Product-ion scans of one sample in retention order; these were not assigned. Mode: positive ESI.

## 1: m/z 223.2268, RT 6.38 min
s (over 30%): 81.071, 91.054, 94.073, 107.087, 108.089, 149.133, 150.136
m (5 to 30%): 121.101, 135.117, 206.200

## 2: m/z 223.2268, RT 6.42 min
s (over 30%): 107.085, 149.132, 150.136
m (5 to 30%): 79.055, 91.056, 93.071, 96.089, 135.117, 205.196, 206.205

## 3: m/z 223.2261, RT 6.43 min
s (over 30%): 91.053, 107.086, 149.132, 150.138, 206.199
m (5 to 30%): 82.074, 93.067, 94.074, 106.073, 135.116

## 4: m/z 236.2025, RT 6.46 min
s (over 30%): 236.201
m (5 to 30%): 91.055, 93.066, 105.064, 124.066, 131.087, 133.103, 176.145
w (up to 5%): 150.123

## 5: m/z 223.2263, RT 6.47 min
s (over 30%): 149.134, 150.137
m (5 to 30%): 79.054, 93.069, 94.076, 106.073, 107.085, 122.104, 124.120, 206.199

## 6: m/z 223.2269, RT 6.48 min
s (over 30%): 91.055, 149.134, 150.137
m (5 to 30%): 93.072, 95.049, 105.045, 108.090, 109.100, 121.103, 206.201

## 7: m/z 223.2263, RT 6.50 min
s (over 30%): 91.053, 108.089, 149.133, 150.137, 206.199
m (5 to 30%): 93.070, 94.073, 105.070, 122.106, 123.117

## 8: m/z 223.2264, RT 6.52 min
s (over 30%): 91.056, 149.134, 150.137
m (5 to 30%): 92.058, 93.072, 105.046, 108.087, 122.107, 124.119, 206.199

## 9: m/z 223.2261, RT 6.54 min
s (over 30%): 150.137
m (5 to 30%): 91.056, 92.059, 95.049, 105.074, 107.088, 109.104, 121.099, 149.134, 206.198

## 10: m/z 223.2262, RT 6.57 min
s (over 30%): 93.071, 107.085, 108.089, 149.133, 150.136, 206.198
m (5 to 30%): 91.055, 105.044, 119.085, 121.103

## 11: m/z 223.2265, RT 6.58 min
s (over 30%): 149.132, 150.137
m (5 to 30%): 91.054, 92.059, 93.071, 105.070, 106.076, 107.086, 108.089, 206.198

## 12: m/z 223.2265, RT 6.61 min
s (over 30%): 122.106, 149.135, 150.136
m (5 to 30%): 80.057, 91.055, 93.068, 95.086, 108.086, 110.105, 206.198

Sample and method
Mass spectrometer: Maxis II HD Bruker q-TOF
Run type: standard
Project: NIH NGC Natural Products 2406 Standards analyzed by untargeted LC-MS/MS in positive ionization mode - part 1
